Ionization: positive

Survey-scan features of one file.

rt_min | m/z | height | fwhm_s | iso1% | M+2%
5.76 | 445.339 | 4.8e3 | 4 | 26 | -
5.76 | 186.035 | 2.4e3 | 107 | - | -
5.77 | 261.110 | 2.2e3 | 5 | - | -
5.77 | 791.559 | 2.1e3 | 21 | - | -
5.77 | 787.605 | 2.1e3 | 30 | - | -
5.77 | 416.337 | 9.6e3 | 3 | 25 | -
5.77 | 452.279 | 4.4e3 | 4 | 24 | -
5.79 | 374.315 | 8.5e3 | 3 | 27 | -
5.79 | 308.615 | 3.4e3 | 6 | - | -
5.79 | 396.299 | 2.2e3 | 3 | 34 | -
5.80 | 236.999 | 2.5e3 | 8 | - | -
5.80 | 516.304 | 8.7e3 | 5 | 27 | -
5.80 | 267.139 | 4.8e3 | 6 | - | -
5.80 | 242.285 | 3.6e3 | 2 | - | -
5.80 | 249.915 | 2.3e3 | 4 | - | -
5.81 | 578.275 | 5.5e3 | 5 | 33 | -
5.81 | 478.291 | 3.9e3 | 4 | 26 | -
5.81 | 168.023 | 2.9e3 | 49 | - | -
5.81 | 337.271 | 2.3e3 | 7 | - | -
5.81 | 176.552 | 2.3e3 | 3 | - | -
5.81 | 147.034 | 2.7e3 | 5 | - | -
5.82 | 282.903 | 4.3e3 | 3 | - | -
5.82 | 229.139 | 2.7e3 | 6 | - | -
5.82 | 482.324 | 5.2e3 | 4 | 25 | -
5.82 | 502.292 | 4.7e3 | 4 | 33 | -
5.82 | 229.942 | 2.1e3 | 8 | - | -
5.83 | 272.933 | 8.1e3 | 17 | - | -
5.83 | 422.263 | 2.7e3 | 3 | - | -
5.83 | 304.300 | 6.6e3 | 3 | 27 | -
5.83 | 274.965 | 2.1e3 | 12 | - | -
5.84 | 258.278 | 6.6e3 | 3 | 18 | -
5.84 | 277.236 | 6.3e3 | 4 | - | -
5.84 | 322.294 | 3.3e3 | 2 | - | -
5.84 | 432.416 | 2.3e3 | 3 | - | -
5.84 | 173.930 | 2.3e3 | 56 | - | -
5.84 | 315.191 | 2.3e3 | 3 | - | -
5.85 | 366.320 | 2.6e3 | 3 | - | -
5.85 | 325.198 | 3.4e3 | 3 | - | -
5.85 | 225.911 | 3.1e3 | 5 | - | -
5.86 | 265.216 | 2.6e3 | 2 | - | -
